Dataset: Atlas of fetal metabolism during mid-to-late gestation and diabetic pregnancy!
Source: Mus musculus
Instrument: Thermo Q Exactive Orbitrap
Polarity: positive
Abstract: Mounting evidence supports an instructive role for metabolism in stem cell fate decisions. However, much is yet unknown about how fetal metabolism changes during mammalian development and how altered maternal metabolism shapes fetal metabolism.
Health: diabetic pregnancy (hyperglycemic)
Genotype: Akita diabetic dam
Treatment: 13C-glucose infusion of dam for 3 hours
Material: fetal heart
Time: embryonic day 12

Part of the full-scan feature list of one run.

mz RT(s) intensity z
260.9966 1337 1.4e4 -
219.9705 1337 1.0e4 -
245.0191 1337 8.8e3 -
281.9444 1337 6.6e3 -
263.9597 1337 6.6e3 -
274.9584 1337 5.2e3 -
94.0654 1337 4.8e3 -
463.1448 1337 4.4e3 -
175.1072 1337 4.3e3 -
224.0751 1337 3.9e3 -
156.0022 1340 1.4e4 -
274.9431 1340 1.1e4 -
139.0290 1340 1.1e4 -
164.0912 1340 7.0e3 -
536.1630 1340 4.0e3 -
182.0231 1343 6.1e4 -
212.0133 1343 4.4e4 -
195.9823 1343 3.8e4 -
173.0164 1343 2.3e4 -
121.0187 1343 1.9e4 -
143.0481 1343 5.9e3 -
155.9813 1343 4.0e3 -
276.0916 1343 3.9e3 -
139.0175 1347 1.5e5 -
164.0664 1347 1.1e5 1
166.0457 1347 5.9e4 1
97.9915 1347 4.0e4 -
180.0439 1347 3.5e4 -
141.0505 1347 3.4e4 -
282.9719 1347 1.3e4 -
196.9663 1347 1.2e4 -
304.9858 1347 8.8e3 -
337.9390 1347 5.5e3 -
277.0939 1347 4.4e3 -
281.9695 1347 4.4e3 -
159.0072 1350 7.2e3 -
143.0298 1350 5.8e3 -
208.1540 1350 5.3e3 -
101.0598 1350 5.0e3 -
212.9850 1350 4.9e3 -
82.0141 1350 4.6e3 -
139.9818 1350 4.2e3 -
178.0988 1350 3.9e3 -
193.1429 1350 3.9e3 -
135.0663 1353 2.9e4 -
157.0280 1353 1.4e4 -
284.9869 1353 5.4e3 -
325.9593 1353 5.1e3 -
156.9901 1353 4.4e3 -
123.0402 1357 6.8e4 -
137.9835 1357 5.4e4 -
122.0061 1357 3.7e4 -
212.0567 1357 3.6e4 -
203.9552 1357 3.6e4 -
120.9721 1357 3.5e4 -
136.9494 1357 2.5e4 -
226.9356 1357 1.8e4 -
96.9575 1357 1.8e4 -
140.9967 1357 1.6e4 -
197.0083 1357 1.4e4 -
239.9632 1357 1.4e4 -
304.9355 1357 1.3e4 -
220.9187 1357 7.7e3 -
113.0709 1357 5.0e3 -
202.9211 1360 5.9e4 -
186.9435 1360 4.3e4 -
162.9285 1360 4.2e4 -
212.0102 1360 3.4e4 -
291.0674 1360 3.0e4 -
290.0334 1360 3.0e4 -
275.0899 1360 2.4e4 -
274.0559 1360 2.3e4 -
356.0045 1360 1.5e4 -
212.0688 1360 1.3e4 -
200.9314 1360 1.2e4 -
260.9110 1360 1.1e4 -
314.0480 1360 7.3e3 -
212.1275 1364 8.7e4 -
212.0861 1364 6.4e4 -
212.0518 1364 3.2e4 -
212.1350 1364 2.7e4 -
115.0753 1364 1.2e4 -
201.1230 1364 7.1e3 -
212.1233 1367 2.8e4 -
212.1080 1367 2.7e4 -
296.0503 1367 2.1e4 -
340.9144 1367 1.5e4 -
234.9172 1367 1.4e4 -
299.2571 1367 1.4e4 -
173.1280 1367 1.3e4 -
362.0217 1367 9.8e3 -
202.0680 1367 8.2e3 -
432.2365 1370 1.3e5 1
290.2679 1370 1.2e5 1
415.2099 1370 7.9e4 1
329.0038 1370 5.9e4 -
327.0068 1370 5.6e4 -
304.2471 1370 5.4e4 -
315.2518 1370 4.3e4 -
330.2162 1370 3.1e4 -
258.2054 1370 2.7e4 -
353.2056 1370 2.7e4 -
196.0800 1370 2.5e4 -
217.1789 1370 2.4e4 -
394.3513 1370 2.2e4 -
438.3772 1370 2.2e4 -
313.1889 1370 2.1e4 -
331.0007 1370 2.1e4 -
350.3252 1370 2.0e4 -
249.1846 1370 2.0e4 -
262.2370 1370 1.9e4 -
306.2990 1370 1.9e4 -
340.0399 1370 1.7e4 -
255.2311 1370 1.6e4 -
243.1370 1370 1.6e4 -
374.9021 1370 1.6e4 -
213.1845 1370 1.6e4 -
482.4034 1370 1.5e4 -
364.3406 1370 1.5e4 -
126.0524 1370 1.5e4 -
452.3930 1370 1.5e4 -
292.2833 1370 1.5e4 -
293.2212 1370 1.5e4 -
264.2523 1370 1.5e4 -
284.1956 1370 1.4e4 -
247.2262 1370 1.3e4 -
286.2003 1370 1.3e4 -
408.3669 1370 1.3e4 -
346.9805 1370 1.3e4 -
149.0594 1370 1.3e4 -
287.2207 1370 1.2e4 -
399.2491 1370 1.2e4 -
354.0344 1370 1.1e4 -
239.1272 1370 1.1e4 -
344.0333 1370 1.1e4 -
190.1434 1370 9.1e3 -
114.0549 1370 7.7e3 -
447.9130 1374 1.4e5 -
383.2161 1374 1.1e5 1
449.9101 1374 1.0e5 -
430.8866 1374 1.0e5 -
278.2104 1374 8.7e4 1
205.0854 1374 8.4e4 1
330.1687 1374 8.0e4 1
432.8835 1374 7.9e4 -
190.0493 1374 6.2e4 -
212.1308 1374 6.1e4 -
445.9160 1374 5.9e4 -
428.8895 1374 5.7e4 -
272.2574 1374 5.6e4 -
212.1772 1374 5.5e4 -
332.2781 1374 5.0e4 1
258.2418 1374 4.8e4 -
451.9072 1374 4.5e4 -
295.2369 1374 4.4e4 -
223.0957 1374 4.4e4 -
300.2885 1374 4.2e4 -
256.2260 1374 3.5e4 -
434.8805 1374 3.5e4 -
244.2262 1374 3.5e4 -
353.2649 1374 3.2e4 -
423.2475 1374 3.2e4 -
288.2522 1374 3.1e4 -
381.2958 1374 2.9e4 -
297.9591 1374 2.8e4 -
318.2990 1374 2.7e4 -
297.1586 1374 2.6e4 -
211.1687 1374 2.5e4 -
177.0542 1374 2.4e4 -
222.1483 1374 2.4e4 -
232.1900 1374 2.3e4 -
91.0545 1374 2.3e4 -
212.1183 1374 2.2e4 -
376.3406 1374 2.2e4 -
267.2056 1374 2.2e4 -
161.0956 1374 2.1e4 -
316.2834 1374 2.1e4 -
216.1952 1374 2.1e4 -
177.1268 1374 2.1e4 -
310.2000 1374 2.1e4 -
328.2007 1374 2.0e4 -
351.9360 1374 1.9e4 -
240.1952 1374 1.8e4 -
286.2732 1374 1.8e4 -
348.3096 1374 1.8e4 -
227.1995 1374 1.7e4 -
162.1120 1374 1.7e4 -
230.2103 1374 1.7e4 -
450.0090 1374 1.6e4 -
274.9926 1374 1.6e4 -
212.1388 1374 1.6e4 -
298.2731 1374 1.5e4 -
246.1954 1374 1.5e4 -
226.1792 1374 1.5e4 -
253.1901 1374 1.4e4 -
166.0859 1374 1.4e4 -
201.1845 1374 1.4e4 -
294.2054 1374 1.4e4 -
257.2212 1374 1.4e4 -
251.1267 1374 1.3e4 -
